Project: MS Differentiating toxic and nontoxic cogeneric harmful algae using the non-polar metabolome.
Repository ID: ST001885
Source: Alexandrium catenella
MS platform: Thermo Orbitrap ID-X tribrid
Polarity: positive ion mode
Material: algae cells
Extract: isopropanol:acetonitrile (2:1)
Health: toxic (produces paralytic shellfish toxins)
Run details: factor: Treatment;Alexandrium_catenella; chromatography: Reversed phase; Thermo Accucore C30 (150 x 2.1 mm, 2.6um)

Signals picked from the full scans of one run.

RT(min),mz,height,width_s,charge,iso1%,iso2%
3.24,842.614,6.6e5,8,-,-,-
3.24,843.618,5.7e5,3,-,-,-
3.24,578.499,4.2e6,3,1,33,-
3.25,728.567,2.5e6,3,1,45,11
3.25,838.619,1.0e6,4,-,-,-
3.26,882.666,7.6e5,4,-,-,-
3.26,377.284,5.8e5,3,-,-,-
3.27,853.099,1.4e6,9,-,-,-
3.29,1930.922,2.0e6,3,-,-,-
3.29,936.692,1.7e6,10,1,70,-
3.29,778.714,1.5e6,4,-,-,-
3.29,766.504,1.5e6,3,-,-,-
3.29,674.520,1.3e6,5,-,-,-
3.29,779.729,7.9e5,4,-,-,-
3.30,670.468,4.7e6,5,1,52,-
3.30,840.562,2.3e6,3,1,55,-
3.30,173.448,2.1e6,6,-,-,-
3.30,868.672,1.1e6,4,-,-,-
3.31,746.557,5.5e6,4,1,43,15
3.31,1425.006,3.1e6,4,1,105,43
3.31,1566.119,2.6e6,4,1,111,78
3.31,767.493,7.8e5,3,-,-,-
3.31,653.441,6.9e5,4,-,-,-
3.31,620.510,6.4e5,3,-,-,-
3.31,1850.947,5.8e5,6,-,-,-
3.32,808.524,3.8e6,4,1,62,30
3.32,852.597,1.5e6,4,1,74,-
3.32,967.672,7.9e5,8,2,144,-
3.32,1181.339,7.3e5,4,-,-,-
3.33,858.540,1.5e6,3,-,-,-
3.33,716.567,1.3e6,5,1,44,-
3.33,698.499,9.8e5,6,1,60,-
3.33,640.515,8.5e5,4,-,-,-
3.33,935.680,6.8e5,3,-,-,-
3.34,465.514,7.0e5,6,-,-,-
3.35,602.499,5.4e6,3,1,33,8
3.35,845.633,3.2e6,5,-,-,-
3.35,816.598,2.3e6,3,1,58,-
3.35,945.659,1.3e6,6,2,106,-
3.35,740.546,9.3e5,6,-,-,-
3.35,740.531,8.0e5,3,1,27,-
3.35,900.552,5.9e5,2,-,-,-
3.36,830.584,2.3e6,3,2,59,-
3.36,928.599,1.5e6,5,1,48,14
3.36,923.647,1.3e6,6,-,-,-
3.36,1156.829,8.2e5,3,1,85,-
3.36,862.541,7.5e5,3,-,-,-
3.36,712.572,6.3e5,9,-,-,-
3.36,816.562,6.0e5,4,-,-,-
3.36,903.667,5.2e6,3,1,56,15
3.36,824.646,1.6e6,3,1,48,-
3.36,808.570,1.3e6,6,2,129,-
3.36,834.540,5.7e5,4,-,-,-
3.37,638.463,6.9e5,3,1,28,-
3.39,799.591,1.8e6,5,-,-,-
3.39,786.557,1.4e6,8,2,76,-
3.39,924.148,1.3e6,8,-,-,-
3.39,865.578,1.3e6,4,-,-,-
3.39,811.497,1.0e6,4,1,54,-
3.39,746.533,6.4e5,3,1,48,-
3.40,815.805,5.2e6,4,1,59,16
3.40,874.619,3.5e6,3,1,65,23
3.40,954.615,2.1e6,5,1,67,17
3.40,562.504,1.4e6,3,1,32,-
3.40,1116.834,6.1e5,3,1,84,-
3.41,419.397,4.2e6,5,1,27,5
3.41,442.473,3.7e6,6,1,28,3
3.41,1212.213,2.7e6,4,1,88,33
3.41,470.504,2.5e6,4,1,30,-
3.41,441.453,2.4e6,6,1,23,-
3.41,880.928,2.0e6,4,1,50,17
3.41,754.583,9.5e5,3,1,32,-
3.41,539.428,8.7e5,4,1,31,-
3.41,512.551,6.2e5,4,1,42,-
3.42,748.572,2.1e6,5,1,41,-
3.42,1112.803,1.3e6,3,1,68,-
3.42,787.693,1.1e6,7,-,-,-
3.42,901.633,1.0e6,7,1,63,-
3.42,455.468,5.7e5,6,1,42,-
3.43,835.641,1.4e6,5,1,69,17
3.43,859.539,1.3e6,4,1,50,13
3.43,764.545,8.4e5,8,2,101,-
3.44,1256.736,7.0e5,4,1,68,40
3.44,576.483,6.0e5,4,1,46,-
3.45,536.588,7.7e5,8,-,-,-
3.46,902.135,1.0e6,7,2,63,-
3.46,670.504,1.0e6,4,-,-,-
3.46,871.533,9.2e5,2,1,56,-
3.46,1072.808,6.9e5,3,1,53,27
3.46,436.342,6.4e5,6,1,30,-
3.46,788.696,5.9e5,7,-,-,-
3.47,799.619,5.1e6,3,1,51,14
3.47,780.620,1.5e6,3,1,42,-
3.47,956.638,1.4e6,3,1,67,31
3.47,811.461,5.8e5,3,-,-,-
3.47,866.578,3.8e6,3,1,54,17
3.47,824.604,2.1e6,4,1,48,18
3.47,391.284,1.9e6,9,-,-,-
3.47,780.599,1.6e6,4,1,43,21
3.47,514.483,1.2e6,4,1,27,-
3.47,642.473,1.1e6,4,1,27,-
3.47,1068.777,9.2e5,4,1,64,26
3.47,650.535,8.8e5,5,1,65,-
3.47,879.620,8.3e5,9,2,100,-
3.47,405.213,7.8e5,13,1,37,-
3.47,626.536,7.3e5,5,1,46,-
3.47,760.573,6.8e5,4,1,58,-
3.48,798.588,4.1e6,3,1,52,18
3.48,472.436,3.2e6,4,1,31,-
3.48,724.573,2.6e6,4,1,53,15
3.48,938.672,1.7e6,6,1,65,20
3.48,626.478,1.3e6,4,1,39,-
3.48,605.478,1.1e6,5,1,32,-
3.48,790.483,9.4e5,6,-,-,-
3.48,894.609,7.0e5,3,1,45,-
3.48,844.630,6.3e5,5,-,-,-
3.48,823.786,5.9e5,4,1,65,-
3.49,444.405,2.6e6,4,1,28,-
3.49,678.509,1.5e6,4,1,58,10
3.49,943.662,1.0e6,4,1,57,-
3.50,812.556,1.5e6,5,1,50,21
3.50,1685.099,1.3e6,4,1,112,66
3.50,1568.041,1.2e6,4,1,98,49
3.50,624.462,1.1e6,5,1,56,-
3.50,690.531,8.8e5,5,1,41,-
3.50,598.504,6.9e5,4,1,28,-
3.50,1635.083,6.6e5,3,2,188,-
3.51,1585.068,2.5e6,4,1,108,55
3.51,1551.014,1.9e6,4,1,82,47
3.51,787.523,1.8e6,4,1,21,-
3.51,1585.569,1.0e6,4,2,264,-
3.51,371.316,7.4e5,9,-,-,-
3.52,789.479,2.3e6,6,-,-,-
3.52,698.557,1.6e6,4,1,37,-
3.52,1668.072,6.5e5,3,1,83,60
3.52,887.554,5.7e5,4,-,-,-
3.52,392.288,5.6e5,6,-,-,-
3.53,752.567,2.9e6,4,-,-,-
3.53,812.604,1.1e6,8,1,63,-
3.53,794.578,1.1e6,3,1,59,-
3.53,710.557,7.3e5,4,-,-,-
3.53,1210.813,6.4e5,3,1,58,41
3.54,1028.782,8.7e5,5,1,80,-
3.55,930.615,1.3e6,4,1,61,-
3.55,828.656,1.2e6,4,1,55,-
3.55,1024.750,1.0e6,6,-,-,-
3.55,874.619,7.8e5,4,1,60,-
3.56,810.541,4.7e6,5,1,47,20
3.56,807.574,4.5e6,5,1,43,-
3.56,858.109,9.1e5,8,-,-,-
3.56,970.653,5.9e5,3,-,-,-
3.57,771.597,7.5e5,3,-,-,-
3.58,1099.639,1.6e6,4,1,80,-
3.58,736.594,7.0e5,7,-,-,-
3.58,920.661,3.7e6,7,1,58,-
3.58,639.494,3.1e6,4,1,30,-
3.58,173.448,1.8e6,4,-,-,-
3.58,793.558,1.5e6,3,1,44,-
3.58,1674.237,1.4e6,3,1,107,75
3.58,762.528,1.1e6,4,1,41,-
3.58,835.594,7.6e5,8,-,-,-
3.59,656.521,2.3e6,4,1,50,-
3.59,770.593,1.4e6,4,-,-,-
3.59,173.449,1.4e6,6,-,-,-
3.59,808.050,1.2e6,5,-,-,-
3.59,821.270,1.2e6,5,-,-,-
3.59,857.607,8.5e5,9,-,-,-
3.59,822.285,7.5e5,4,-,-,-
3.59,809.039,6.8e5,4,-,-,-
3.59,203.780,6.3e5,5,-,-,-
3.60,490.447,3.2e6,3,1,28,-
3.60,626.478,1.3e6,4,1,47,-
3.60,954.665,6.5e5,5,-,-,-
3.61,867.594,2.6e6,3,1,37,-
3.61,883.533,1.9e6,3,-,-,-
3.61,956.631,1.5e6,3,-,-,-
3.61,623.503,1.2e6,3,-,-,-
3.61,859.590,8.8e5,3,-,-,-
3.61,1168.775,5.6e5,3,-,-,-
3.62,352.357,1.1e6,3,-,-,-
3.62,905.515,1.0e6,4,1,40,-
3.62,910.638,8.8e5,9,2,141,-
3.62,836.095,6.0e5,6,-,-,-
3.63,984.756,1.1e6,3,1,64,-
3.63,980.724,1.0e6,4,1,73,-
3.63,1026.216,9.7e5,3,-,-,-
3.64,1256.897,2.2e6,4,1,73,22
3.64,747.502,1.9e6,4,1,56,-
3.64,770.578,5.8e5,3,-,-,-
3.64,748.549,5.8e5,3,-,-,-
3.65,576.466,3.4e6,4,1,32,-
3.65,774.549,2.7e6,4,1,49,18
3.65,1495.084,1.6e6,3,1,103,-
3.66,618.513,2.0e6,4,1,41,11
3.66,632.528,1.5e6,4,1,44,-
3.66,698.499,1.5e6,4,1,55,-
3.66,553.390,1.4e6,4,1,36,-
3.66,888.625,8.0e5,8,1,70,-
3.67,652.494,5.3e6,4,1,45,13
3.67,966.682,2.0e6,3,1,63,25
3.67,1232.736,1.6e6,4,1,47,22
3.67,726.531,1.1e6,3,1,58,-
3.67,564.429,7.9e5,3,1,30,-
3.67,768.578,7.7e5,4,1,39,-
3.67,875.621,7.1e5,3,1,33,-
3.67,813.581,5.9e5,5,2,57,-
3.68,786.624,3.6e6,4,1,56,16
3.68,657.449,1.2e6,4,1,51,-
3.68,680.525,1.0e6,3,1,39,-
3.68,1003.701,9.8e5,5,2,104,-
3.68,592.461,8.3e5,3,1,30,-
3.68,624.462,6.8e5,4,1,35,-
3.68,423.431,6.7e5,12,1,25,-
3.69,740.604,2.2e6,4,1,43,-
3.69,956.631,9.5e5,5,-,-,-
3.70,726.588,1.2e6,3,1,45,19
3.70,411.431,8.2e5,4,1,25,-
3.70,692.567,9.8e5,4,1,34,-
3.70,1066.813,9.5e5,4,1,68,21
3.71,704.525,4.3e6,4,1,50,13
3.71,681.449,3.8e6,4,1,51,11
3.71,981.688,9.2e5,7,-,-,-
3.71,940.729,8.9e5,4,1,73,23
3.71,936.693,8.8e5,8,-,-,-
3.71,478.389,7.0e5,7,1,40,-
3.71,889.127,7.0e5,7,1,22,-
3.71,703.505,6.5e5,4,1,47,-
3.71,640.588,6.2e5,3,1,33,-
3.72,436.342,1.2e6,9,1,32,-
3.72,821.588,9.8e5,4,-,-,-
3.72,405.213,7.1e5,10,-,-,-
3.73,1144.699,2.0e6,5,1,75,22
3.73,810.540,9.9e5,4,1,60,28
3.73,866.612,6.4e5,8,2,109,-
3.74,982.190,8.9e5,7,2,66,-
3.75,924.692,5.6e5,7,1,79,-
3.76,798.588,1.8e6,6,1,57,-
3.76,717.526,1.0e6,4,1,42,-
3.76,766.547,8.6e5,6,1,50,13
3.77,792.563,2.7e6,7,1,46,6
3.77,797.518,1.5e6,4,1,55,-
3.77,675.492,1.4e6,4,-,-,-
3.77,624.462,7.6e5,3,1,42,-
3.77,866.651,6.4e5,4,1,71,23
3.77,771.502,6.0e5,4,-,-,-
3.78,937.586,4.5e6,3,1,53,17
3.78,670.537,3.8e6,5,1,44,8
3.78,858.645,2.0e6,8,1,60,23
3.78,959.675,9.5e5,5,2,109,-
3.78,636.520,6.0e5,4,1,34,-
3.80,628.494,1.7e6,3,1,39,-
3.80,842.650,8.4e5,3,1,51,-
3.80,896.703,7.3e5,3,-,-,-
3.81,1070.683,1.2e6,4,1,67,23
3.81,838.559,5.7e5,4,-,-,-
3.81,809.588,3.8e6,4,1,55,-
3.81,881.610,1.2e6,4,1,63,-
3.81,564.619,9.8e5,3,-,-,-
3.81,576.462,9.1e5,6,-,-,-
3.82,1715.200,8.7e5,2,1,78,-
3.83,795.574,1.3e6,7,-,-,-
3.83,807.083,1.2e6,6,-,-,-
3.83,1612.193,1.2e6,4,1,45,-
3.83,794.202,1.2e6,6,-,-,-
3.83,766.620,1.1e6,4,-,-,-
3.83,549.488,8.1e5,6,-,-,-
3.84,1611.693,2.1e6,4,-,-,-
3.84,738.528,2.0e6,6,1,47,-
3.84,808.098,8.4e5,5,-,-,-
3.84,795.191,6.2e5,4,-,-,-
3.84,200.277,5.8e5,6,-,-,-
3.84,200.276,5.7e5,5,-,-,-
3.85,173.448,2.2e6,4,-,-,-
3.85,397.423,1.5e6,4,-,-,-
3.85,1622.683,7.0e5,4,-,-,-
3.85,865.569,6.1e5,4,-,-,-
3.85,652.980,5.7e5,6,-,-,-
3.86,1500.168,1.6e6,3,1,87,-
3.87,1622.181,2.7e6,6,1,113,72
3.87,692.531,1.9e6,6,1,44,-
3.88,764.544,4.9e6,4,1,46,11
3.88,698.499,4.3e6,5,1,61,18
3.88,861.606,7.9e5,3,-,-,-
3.88,652.478,7.5e5,3,-,-,-
3.88,575.504,7.4e5,3,-,-,-
3.88,747.517,6.2e5,3,-,-,-
3.88,823.087,6.0e5,8,-,-,-
3.89,1481.069,2.5e6,3,1,83,42
3.89,173.449,1.0e6,3,-,-,-
3.89,945.662,7.8e5,4,-,-,-
3.89,429.394,7.8e5,3,-,-,-
3.89,937.662,7.2e5,4,2,130,-
3.89,923.681,5.6e5,3,-,-,-
3.90,840.635,5.4e6,4,1,57,18
3.90,928.636,3.1e6,4,1,51,-
3.90,446.420,1.3e6,4,-,-,-
3.90,782.593,8.1e5,3,-,-,-
3.90,890.573,7.6e5,3,1,61,-
3.91,678.509,3.4e6,4,1,50,-
3.91,726.531,2.1e6,4,1,51,-
3.91,768.578,2.1e6,4,1,38,-
3.91,728.568,8.0e5,4,1,71,-
3.92,915.649,1.0e6,6,2,126,-
3.92,573.488,1.3e6,4,1,48,-
3.92,552.462,8.4e5,4,-,-,-
3.93,726.588,2.4e6,5,1,47,10
3.93,814.583,1.0e6,3,2,96,-
3.93,852.677,7.8e5,4,1,58,-
3.95,712.572,1.8e6,4,1,44,12
3.95,816.635,1.6e6,5,1,66,20
3.95,653.510,6.3e5,4,-,-,-
3.96,839.528,1.7e6,4,1,57,14
3.96,698.568,1.3e6,3,1,42,-
3.96,675.492,1.2e6,4,1,41,11
3.96,862.603,6.1e5,3,1,60,17
3.96,1096.699,5.8e5,6,1,60,27
3.97,516.462,5.0e6,4,1,34,5
3.97,806.570,2.7e6,4,1,50,13
3.97,471.404,2.6e6,4,1,29,4
3.97,952.666,2.1e6,4,1,63,23
3.97,488.431,2.0e6,4,1,33,6
3.97,987.601,1.3e6,4,1,65,21
3.97,493.386,1.0e6,4,1,32,-
3.97,922.677,9.1e5,10,1,70,19
3.97,558.509,9.1e5,3,-,-,-
3.97,893.636,7.7e5,8,2,111,-
3.98,798.646,1.2e6,4,1,42,-
3.98,728.604,8.7e5,5,1,48,-
3.98,734.541,7.3e5,2,1,40,-
3.99,832.585,3.2e6,4,1,54,-
3.99,752.567,1.9e6,5,1,54,14
3.99,895.844,1.4e6,3,1,54,16
3.99,917.826,7.2e5,3,1,42,-
4.00,562.504,8.3e5,4,1,35,-
4.00,1140.834,6.9e5,5,1,52,29
4.01,936.991,2.2e6,4,1,56,25
4.01,498.536,2.0e6,4,1,40,-
4.01,799.533,1.6e6,4,1,39,13
4.01,522.597,1.4e6,4,1,37,-
4.01,734.542,7.8e5,2,1,38,-
4.01,816.727,7.7e5,8,1,31,-
4.01,483.500,7.6e5,6,-,-,-
4.01,951.006,6.7e5,4,1,61,-
4.01,1274.325,6.5e5,3,1,76,40
4.01,540.583,6.3e5,4,1,47,-
4.02,470.504,3.9e6,6,1,34,7
4.02,447.428,3.1e6,5,1,28,5
4.02,469.484,2.4e6,6,1,34,5
4.02,871.868,2.3e6,4,1,62,19
4.02,941.527,1.9e6,4,1,62,16
4.02,860.588,1.7e6,4,1,62,-
4.02,882.615,1.2e6,4,1,45,14
4.02,1296.307,1.1e6,3,1,85,50
4.02,1365.966,8.7e5,3,1,89,38
4.03,578.478,8.8e5,4,1,47,-
4.03,786.588,8.4e5,6,1,63,-
4.04,744.562,1.3e6,4,1,41,11
4.04,871.623,8.1e5,9,2,78,-
4.05,823.604,4.2e6,5,1,50,13
4.05,809.589,1.8e6,4,1,40,12
4.05,815.724,1.3e6,7,-,-,-
4.05,754.583,9.2e5,4,1,50,-
4.05,842.651,6.2e5,4,1,58,-
4.06,760.557,1.5e6,4,1,43,12
4.06,908.631,1.2e6,4,1,54,14
4.06,852.635,8.9e5,4,1,55,16
4.06,808.651,7.4e5,4,1,65,-
4.06,762.624,6.4e5,4,1,49,-
4.06,994.711,5.6e5,4,-,-,-
4.07,1096.808,8.4e5,4,1,49,17
4.08,1194.818,1.1e6,4,1,95,38
4.08,944.718,8.0e5,4,1,62,19
4.09,752.604,2.2e6,4,1,60,13
4.09,654.567,8.9e5,7,1,39,14
4.10,817.511,1.5e6,5,1,42,10
4.10,392.288,5.6e5,11,-,-,-
4.11,448.451,1.2e6,4,1,34,5
4.11,570.488,1.1e6,4,1,40,13
4.11,839.493,6.6e5,5,1,58,12
4.12,588.499,2.6e6,4,1,38,9
4.12,371.316,7.4e5,56,-,-,-
4.13,451.462,1.3e6,4,1,28,-
4.13,708.512,6.3e5,4,1,45,-
4.13,849.609,5.7e5,9,-,-,-
4.14,732.556,2.8e6,5,1,53,14
4.14,709.480,2.0e6,4,1,43,14
4.14,1130.820,7.3e5,4,1,64,27
4.14,1074.818,6.3e5,6,1,83,31
4.15,794.578,2.1e6,4,-,-,-
4.15,799.533,9.2e5,4,1,30,-
4.15,780.562,2.9e6,4,1,55,17
4.15,566.478,1.3e6,5,1,39,7
4.16,838.571,1.8e6,6,1,52,-
4.16,778.547,7.7e5,4,1,56,-
4.17,712.584,3.0e6,6,1,47,-
4.17,800.528,1.2e6,5,1,56,-
4.17,864.586,7.7e5,5,1,61,33
4.17,1052.782,7.3e5,5,1,63,-
4.18,667.526,1.2e6,6,1,39,11
4.19,689.508,4.1e6,6,1,39,10
